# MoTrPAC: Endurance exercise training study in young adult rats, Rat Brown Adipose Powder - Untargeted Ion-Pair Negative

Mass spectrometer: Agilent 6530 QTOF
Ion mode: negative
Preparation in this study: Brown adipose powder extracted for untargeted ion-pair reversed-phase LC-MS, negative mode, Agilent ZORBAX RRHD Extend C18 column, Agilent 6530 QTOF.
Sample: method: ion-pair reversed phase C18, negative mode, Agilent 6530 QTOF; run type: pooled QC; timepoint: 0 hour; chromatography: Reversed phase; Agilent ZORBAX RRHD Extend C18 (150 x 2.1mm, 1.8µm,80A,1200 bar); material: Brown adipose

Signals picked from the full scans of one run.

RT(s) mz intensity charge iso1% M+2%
109 406.009 7.5e3 1 18 42
109 488.011 6.2e3 1 32 58
109 477.065 5.1e3 - - -
109 552.043 4.7e3 1 41 -
109 464.019 4.7e3 1 28 -
109 395.062 4.7e3 - - -
109 375.134 4.6e3 - - -
109 394.053 3.8e3 - - -
109 312.050 3.5e3 - - -
109 495.037 2.9e3 - - -
109 328.107 2.8e3 - - -
109 413.035 2.8e3 - - -
109 577.041 2.4e3 - - -
109 484.999 2.3e3 - - -
109 647.995 2.3e3 1 61 -
109 430.024 2.1e3 - - -
109 506.004 2.1e3 - - -
109 401.080 2.0e3 - - -
109 641.071 1.9e3 - - -
109 475.053 1.8e3 - - -
109 747.972 1.8e3 1 72 -
109 594.028 1.7e3 - - -
110 324.005 5.0e3 - - -
110 563.996 4.9e3 - - -
110 326.000 4.3e3 - - -
110 570.013 4.2e3 - - -
110 546.023 3.5e3 - - -
110 476.057 3.1e3 - - -
110 559.068 2.9e3 - - -
110 263.984 2.9e3 - - -
110 512.024 2.6e3 - - -
110 116.972 2.6e3 - - -
110 599.961 2.5e3 - - -
110 728.003 2.4e3 - - -
110 588.010 2.2e3 - - -
110 572.013 2.2e3 - - -
110 368.153 2.1e3 - - -
110 634.045 2.1e3 - - -
110 233.022 1.9e3 - - -
111 481.990 3.7e3 - - -
